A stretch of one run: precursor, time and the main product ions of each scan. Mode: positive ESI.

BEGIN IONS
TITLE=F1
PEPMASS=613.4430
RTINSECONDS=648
613.444 100
611.500 7
611.428 27
610.582 3
610.512 3
610.396 4
606.030 4
598.448 5
594.407 3
583.505 4
575.419 6
575.347 3
504.136 3
498.377 4
489.386 4
487.414 4
487.354 3
455.368 3
430.310 3
346.253 4
325.183 3
317.252 3
317.203 5
303.111 3
295.215 4
279.229 4
270.296 4
235.125 5
229.184 3
228.065 4
205.155 4
191.141 4
140.072 3
129.053 3
119.086 3
99.080 3
END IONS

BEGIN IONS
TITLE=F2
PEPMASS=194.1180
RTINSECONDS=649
194.118 100
172.973 6
152.118 6
135.078 4
135.048 10
135.023 5
124.093 4
END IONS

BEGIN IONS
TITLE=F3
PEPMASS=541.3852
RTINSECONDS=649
541.386 100
539.372 60
539.280 3
538.445 3
538.375 8
527.425 3
523.392 3
499.357 3
497.270 4
423.815 3
388.333 5
366.321 3
347.283 3
337.216 3
318.219 7
300.287 6
290.184 3
285.210 4
284.295 5
283.282 5
282.278 5
282.250 3
264.274 3
249.148 4
245.153 5
236.799 4
219.134 5
205.096 3
191.031 3
189.125 4
182.084 3
175.115 3
168.108 3
167.068 3
141.079 3
109.101 5
END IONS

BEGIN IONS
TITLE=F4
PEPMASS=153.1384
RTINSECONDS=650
153.137 100
137.034 5
95.061 7
END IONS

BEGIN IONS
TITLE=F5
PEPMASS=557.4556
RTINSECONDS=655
557.458 100
555.402 26
554.390 7
540.468 10
539.445 15
539.382 9
501.378 7
457.322 7
443.312 6
439.327 9
430.299 7
427.332 7
401.269 6
378.341 8
377.340 9
371.087 7
323.653 9
317.259 8
305.245 8
289.219 8
279.266 6
262.259 7
233.225 6
209.155 7
201.164 6
193.130 12
177.123 6
173.135 10
167.110 9
163.146 6
161.133 10
149.096 11
147.115 7
132.101 6
119.082 9
95.080 7
END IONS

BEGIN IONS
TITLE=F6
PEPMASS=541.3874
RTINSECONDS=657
541.387 100
539.430 6
539.370 52
539.288 8
538.319 4
528.346 4
523.373 6
503.424 7
503.367 4
484.018 4
393.243 5
387.277 6
360.267 4
358.232 5
349.364 4
319.019 4
300.294 7
290.186 8
284.301 4
282.282 12
273.126 4
262.148 9
260.137 4
245.170 4
244.073 5
235.215 4
234.128 6
231.171 5
223.174 4
219.042 4
203.141 4
189.123 7
179.074 4
141.129 4
134.075 4
109.098 4
END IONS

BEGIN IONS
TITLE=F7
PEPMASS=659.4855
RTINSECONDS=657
659.487 100
657.547 9
657.467 53
657.417 7
657.094 4
656.484 13
655.457 4
642.482 7
641.481 6
640.470 3
623.511 4
623.450 4
621.453 4
592.396 3
559.428 4
551.333 4
547.395 4
485.869 4
447.401 3
439.206 4
382.270 4
361.240 5
347.302 3
347.261 4
333.258 4
331.004 4
318.191 4
279.240 6
231.222 3
207.136 4
201.107 4
171.184 3
157.115 3
118.083 6
111.074 3
87.079 3
END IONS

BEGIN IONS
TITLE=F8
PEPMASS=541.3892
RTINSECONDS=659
541.386 100
539.370 42
538.445 2
527.494 2
523.430 3
521.443 2
445.768 2
439.365 3
407.916 2
404.691 2
390.346 2
359.260 3
318.213 5
317.210 3
300.290 7
291.204 2
282.277 6
263.154 2
262.149 3
247.158 2
235.208 2
223.166 2
219.141 3
219.101 4
205.132 2
175.105 4
165.046 2
159.114 2
152.044 2
139.131 2
129.928 2
127.112 2
111.116 4
107.084 2
102.059 2
86.094 2
END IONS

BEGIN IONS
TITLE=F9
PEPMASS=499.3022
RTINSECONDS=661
499.306 100
497.366 29
497.318 16
496.335 27
481.405 9
470.380 7
461.849 9
461.233 7
450.394 12
431.338 10
417.075 9
405.112 7
373.304 7
366.335 8
356.185 7
345.273 11
329.327 7
329.253 10
325.286 8
291.201 10
271.216 10
257.194 7
223.172 8
197.133 10
177.010 10
175.111 7
166.091 8
157.103 9
143.118 7
127.074 7
118.074 8
111.116 7
109.064 7
107.067 11
104.109 9
82.000 6
END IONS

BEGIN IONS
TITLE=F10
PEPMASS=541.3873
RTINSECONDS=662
541.387 100
539.456 3
539.374 18
538.463 3
538.423 4
538.375 2
526.468 3
524.394 2
522.542 2
514.333 2
504.413 3
485.299 2
447.386 2
439.359 2
422.218 2
316.196 2
307.216 2
302.219 2
300.287 3
290.183 4
282.277 4
279.239 2
262.155 6
261.143 2
260.103 2
233.152 3
231.169 2
230.199 2
218.163 3
190.134 2
179.152 2
176.112 2
161.125 2
155.018 2
109.101 2
95.082 2
END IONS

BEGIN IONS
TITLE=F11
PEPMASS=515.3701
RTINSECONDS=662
515.372 100
513.356 72
512.346 8
501.408 10
499.440 4
497.385 3
464.282 4
462.652 3
462.261 3
435.293 3
399.211 3
359.186 3
345.284 4
337.275 4
333.273 3
327.326 4
318.205 4
310.277 3
292.200 5
291.175 5
290.194 3
279.092 3
251.199 3
234.123 7
215.139 3
208.067 5
189.134 3
184.084 5
175.082 3
167.067 5
165.095 4
148.107 3
147.113 4
126.059 3
99.074 3
95.084 4
END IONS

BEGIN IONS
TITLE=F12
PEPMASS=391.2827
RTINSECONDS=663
391.283 100
389.322 6
375.316 5
372.260 4
371.359 3
364.890 4
360.729 6
359.184 5
352.782 9
346.328 5
330.241 6
314.284 5
236.125 9
218.019 6
213.037 4
211.027 6
209.155 4
184.996 4
178.160 5
175.113 5
152.976 6
END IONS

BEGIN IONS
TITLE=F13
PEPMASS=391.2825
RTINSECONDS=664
391.283 100
389.347 9
389.195 4
373.272 7
373.196 7
362.296 3
355.260 4
353.252 7
353.195 5
352.867 4
340.189 6
331.157 7
326.207 7
303.235 6
264.079 6
261.161 8
259.198 5
252.140 7
245.158 8
225.048 7
203.027 7
197.131 7
156.989 5
133.023 6
119.081 8
END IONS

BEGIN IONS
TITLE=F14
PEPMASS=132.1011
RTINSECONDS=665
132.100 100
123.852 3
121.965 4
120.024 4
111.019 7
98.006 3
86.094 87
END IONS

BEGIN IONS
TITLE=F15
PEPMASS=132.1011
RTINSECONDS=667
132.101 100
115.959 2
111.017 2
109.987 2
109.020 3
99.005 2
88.009 4
87.097 3
86.094 68
END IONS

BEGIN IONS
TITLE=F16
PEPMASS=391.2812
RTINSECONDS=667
391.283 100
389.341 4
389.300 3
388.772 6
374.279 5
362.121 4
357.276 8
355.251 7
353.238 9
336.225 8
275.981 5
272.084 6
200.016 8
153.954 8
149.133 5
131.086 7
END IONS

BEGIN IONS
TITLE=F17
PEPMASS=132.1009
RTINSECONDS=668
132.102 100
120.029 4
111.019 4
100.015 3
86.095 89
END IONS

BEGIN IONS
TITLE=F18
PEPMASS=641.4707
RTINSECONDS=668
641.473 100
639.531 66
639.456 36
638.517 22
638.468 9
638.402 4
625.446 3
621.822 3
604.547 3
604.484 3
588.508 3
586.462 4
564.430 3
524.141 4
467.075 3
436.318 4
431.401 3
364.257 3
347.302 3
336.239 4
332.238 4
331.263 4
315.197 4
311.300 3
309.293 3
280.238 3
264.273 3
259.177 4
189.168 4
188.145 3
179.108 3
159.131 4
126.035 3
115.072 4
106.072 3
95.083 6
END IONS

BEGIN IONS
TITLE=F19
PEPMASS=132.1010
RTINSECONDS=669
132.101 100
111.020 8
89.001 3
87.099 4
86.094 85
END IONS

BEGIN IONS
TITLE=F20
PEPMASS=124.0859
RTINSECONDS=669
124.086 100
83.056 2
END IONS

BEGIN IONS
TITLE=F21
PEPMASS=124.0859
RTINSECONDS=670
124.086 100
115.962 3
107.060 2
102.954 2
END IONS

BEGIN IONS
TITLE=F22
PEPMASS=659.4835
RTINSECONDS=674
659.484 100
657.540 29
657.475 90
657.392 12
656.767 4
656.466 13
656.445 12
655.551 4
642.463 6
641.477 4
640.496 8
639.466 6
621.440 5
620.438 5
541.682 5
495.268 4
461.857 4
319.226 4
313.210 7
298.271 4
286.189 4
279.239 6
277.232 5
276.979 4
235.248 4
223.141 4
213.163 4
207.129 5
205.173 5
187.145 6
171.119 5
140.067 5
124.121 4
123.116 4
87.045 4
81.069 5
END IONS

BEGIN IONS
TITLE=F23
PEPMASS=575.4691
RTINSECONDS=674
575.471 100
573.448 69
573.378 22
572.884 11
561.483 20
560.464 22
559.471 54
558.463 24
557.454 39
557.300 11
555.445 20
541.463 25
538.472 11
529.499 17
463.378 19
462.367 11
461.374 26
413.341 16
401.347 11
355.277 17
352.252 22
307.836 15
291.227 11
279.232 70
277.211 40
261.227 15
257.189 15
209.159 10
205.159 13
189.170 11
175.146 14
171.113 11
155.108 10
137.136 13
121.100 20
109.099 24
END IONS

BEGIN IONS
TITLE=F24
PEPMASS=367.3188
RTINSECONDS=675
367.321 100
365.270 4
365.230 8
365.169 8
365.141 5
365.109 7
364.939 3
354.734 8
351.279 6
350.354 4
331.342 5
324.332 5
313.247 6
286.192 6
285.263 5
256.151 5
248.878 7
184.116 8
181.161 8
178.970 6
173.129 5
157.124 9
142.072 7
137.134 6
130.994 7
129.068 6
81.069 9
END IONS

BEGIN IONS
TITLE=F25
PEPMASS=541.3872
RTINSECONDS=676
541.387 100
539.448 1
539.370 10
538.399 1
536.190 1
526.406 1
523.438 1
503.399 1
439.368 1
437.324 1
396.761 1
391.309 1
357.067 1
348.274 1
335.306 1
302.217 1
296.245 1
296.229 1
290.186 1
282.280 1
272.248 1
263.174 1
262.151 2
260.148 1
247.136 2
233.117 1
219.099 2
191.186 1
191.103 3
190.133 1
189.129 3
163.147 1
163.071 3
152.810 1
121.098 1
117.982 1
END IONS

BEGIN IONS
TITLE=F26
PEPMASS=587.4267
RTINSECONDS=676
587.428 100
585.484 14
585.413 87
584.479 4
584.423 4
584.385 3
571.428 4
570.423 3
569.420 3
553.418 3
509.377 3
456.395 4
455.365 3
414.234 3
407.339 3
384.327 5
367.318 5
359.334 3
334.274 3
329.251 6
306.298 3
301.158 4
288.171 3
275.795 4
261.210 3
235.136 6
203.179 4
199.146 6
179.133 3
177.157 3
161.133 3
145.103 3
132.103 5
81.069 6
END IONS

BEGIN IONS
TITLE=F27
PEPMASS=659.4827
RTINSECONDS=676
659.485 100
657.540 25
657.475 78
657.397 11
656.511 13
656.460 22
643.493 9
642.471 10
641.477 16
640.489 5
639.466 9
626.513 3
621.444 4
503.434 4
485.284 3
445.993 5
441.227 4
373.279 7
368.225 4
357.247 3
337.266 4
321.247 3
299.258 4
259.839 4
230.989 4
210.154 3
186.126 3
185.127 3
174.090 3
166.131 3
140.068 4
135.118 4
134.029 3
131.085 6
120.084 3
95.081 3
END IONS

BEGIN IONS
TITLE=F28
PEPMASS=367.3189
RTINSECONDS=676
367.319 100
365.299 12
365.235 1
365.195 1
365.141 3
357.222 1
356.769 1
349.353 1
333.283 1
328.127 1
321.099 1
319.293 1
317.202 1
309.256 1
305.241 1
302.169 1
242.794 1
237.076 1
184.169 1
177.161 1
167.139 2
142.029 1
121.099 1
116.074 1
115.111 1
97.060 1
95.082 1
END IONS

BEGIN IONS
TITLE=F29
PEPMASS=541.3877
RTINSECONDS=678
541.387 100
539.411 2
539.370 7
539.294 1
527.404 1
524.393 1
523.431 1
523.395 1
523.365 1
503.411 2
496.512 1
464.272 1
371.275 1
341.325 1
320.319 1
317.218 1
314.204 1
302.217 1
290.184 2
288.168 1
274.190 1
264.167 1
263.111 1
262.158 6
247.165 1
235.129 1
231.168 1
197.124 1
178.095 1
174.914 1
167.070 1
163.071 3
160.122 1
152.040 1
147.078 1
109.103 1
END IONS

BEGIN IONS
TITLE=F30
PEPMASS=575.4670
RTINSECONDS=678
575.474 84
573.446 79
572.434 23
560.479 16
559.473 65
558.449 15
557.457 49
555.441 24
464.387 22
462.377 17
461.363 51
425.346 27
403.353 14
390.354 20
389.340 36
373.282 17
352.258 20
335.251 15
334.235 27
280.235 20
279.233 100
277.224 22
265.218 22
235.172 18
231.211 14
195.101 14
183.138 15
177.126 17
175.148 15
173.134 16
159.113 18
139.110 16
133.100 16
121.100 20
97.099 14
81.068 16
END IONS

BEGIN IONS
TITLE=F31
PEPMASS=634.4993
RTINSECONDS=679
634.500 100
632.509 33
632.461 68
632.406 24
631.449 98
617.510 17
617.456 15
616.532 18
616.481 19
601.510 17
599.491 18
597.482 14
498.397 19
452.349 27
403.350 12
389.352 12
353.183 14
332.264 16
331.252 13
330.253 42
325.274 12
307.263 31
305.247 18
279.233 24
201.158 14
199.174 18
187.151 16
177.128 17
151.148 16
151.109 19
149.134 15
147.116 15
127.074 15
117.067 13
95.086 16
81.067 18
END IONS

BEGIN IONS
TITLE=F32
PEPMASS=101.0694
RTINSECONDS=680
101.070 100
98.006 12
83.045 3
END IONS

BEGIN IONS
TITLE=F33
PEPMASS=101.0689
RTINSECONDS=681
101.069 100
98.004 14
90.000 7
89.000 8
79.994 7
END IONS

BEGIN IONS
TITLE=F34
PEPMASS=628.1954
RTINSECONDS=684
626.519 5
626.489 9
625.482 12
447.119 6
446.122 20
445.125 19
430.085 5
429.084 5
373.099 15
372.101 32
371.101 100
359.033 7
357.062 13
356.071 15
355.070 66
341.015 7
337.164 6
299.060 50
297.085 23
286.003 6
285.015 18
283.033 10
281.051 24
268.981 6
266.994 10
264.268 9
229.181 6
227.046 5
226.044 6
225.043 47
224.059 10
223.062 49
207.034 14
149.043 12
121.102 5
97.099 7
END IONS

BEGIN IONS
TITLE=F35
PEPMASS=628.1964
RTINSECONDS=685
626.496 9
626.447 5
626.387 4
625.469 10
625.434 9
624.503 4
447.104 4
446.112 11
445.118 31
430.092 4
374.103 4
373.092 17
372.102 38
371.103 100
359.031 8
357.068 6
356.069 16
355.071 59
337.169 4
301.062 7
300.060 14
299.061 21
298.085 7
297.083 11
286.016 4
285.011 17
283.037 7
282.047 4
281.051 12
267.000 10
226.047 6
225.045 22
224.071 5
223.066 41
167.054 4
101.069 4
END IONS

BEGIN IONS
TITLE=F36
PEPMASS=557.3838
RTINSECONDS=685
557.383 100
555.422 3
555.384 5
554.870 3
554.427 3
554.373 8
541.453 3
537.431 3
531.984 3
521.426 9
413.299 3
411.340 3
355.221 3
355.185 4
327.839 4
289.171 3
279.237 6
276.226 3
275.200 3
269.147 2
254.217 3
251.198 3
251.164 3
207.138 4
206.092 3
175.108 3
167.074 3
151.111 4
150.932 3
149.097 3
147.122 3
134.104 3
131.090 3
121.102 3
111.112 2
111.085 3
END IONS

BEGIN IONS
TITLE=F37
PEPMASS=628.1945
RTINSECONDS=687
628.189 5
626.485 14
625.472 9
625.406 9
625.330 5
609.487 6
609.443 6
585.461 5
447.110 8
446.124 10
445.122 34
374.096 9
373.100 19
372.101 45
371.104 100
361.024 5
359.023 6
358.067 8
357.066 6
356.067 11
355.071 52
354.998 6
300.067 11
299.062 26
297.083 11
286.009 7
285.008 13
281.049 15
266.999 12
225.041 23
224.065 7
223.065 47
207.033 5
167.053 8
149.045 9
104.105 5
END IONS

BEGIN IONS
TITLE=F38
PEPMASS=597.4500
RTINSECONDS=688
597.451 100
595.587 5
595.510 32
595.434 25
595.343 4
594.599 11
594.418 13
582.464 4
581.455 8
578.429 5
577.619 4
523.450 5
486.442 4
462.368 4
449.334 5
435.364 4
411.390 5
407.937 7
355.317 4
343.198 6
329.341 5
328.322 8
318.218 10
310.307 6
305.250 4
305.184 4
301.216 4
300.290 4
298.317 4
279.227 7
265.185 5
246.155 7
229.165 4
135.118 6
133.108 5
115.088 9
END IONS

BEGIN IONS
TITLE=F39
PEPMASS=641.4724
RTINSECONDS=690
641.478 100
639.528 86
639.460 31
638.610 4
638.524 12
638.461 8
638.376 4
637.551 3
637.468 3
625.472 4
623.463 5
603.512 4
602.513 5
416.312 4
395.264 3
373.252 3
364.266 5
346.249 4
345.244 5
335.223 5
332.209 3
321.191 3
319.219 6
318.214 3
303.153 4
279.232 5
263.163 5
249.246 4
236.142 3
217.059 3
175.161 3
171.117 8
150.003 3
138.063 3
127.076 3
124.129 4
END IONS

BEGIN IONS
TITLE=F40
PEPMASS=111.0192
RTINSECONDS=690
109.015 10
106.013 36
102.953 6
101.924 13
101.007 14
100.011 44
97.007 100
93.860 12
88.003 63
83.994 12
END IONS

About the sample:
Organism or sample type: Mus musculus
Instrument: maXis
Preparation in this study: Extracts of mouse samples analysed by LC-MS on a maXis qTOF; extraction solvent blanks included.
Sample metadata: model: MUP-uPA; genotype: Iga knockout
Dataset: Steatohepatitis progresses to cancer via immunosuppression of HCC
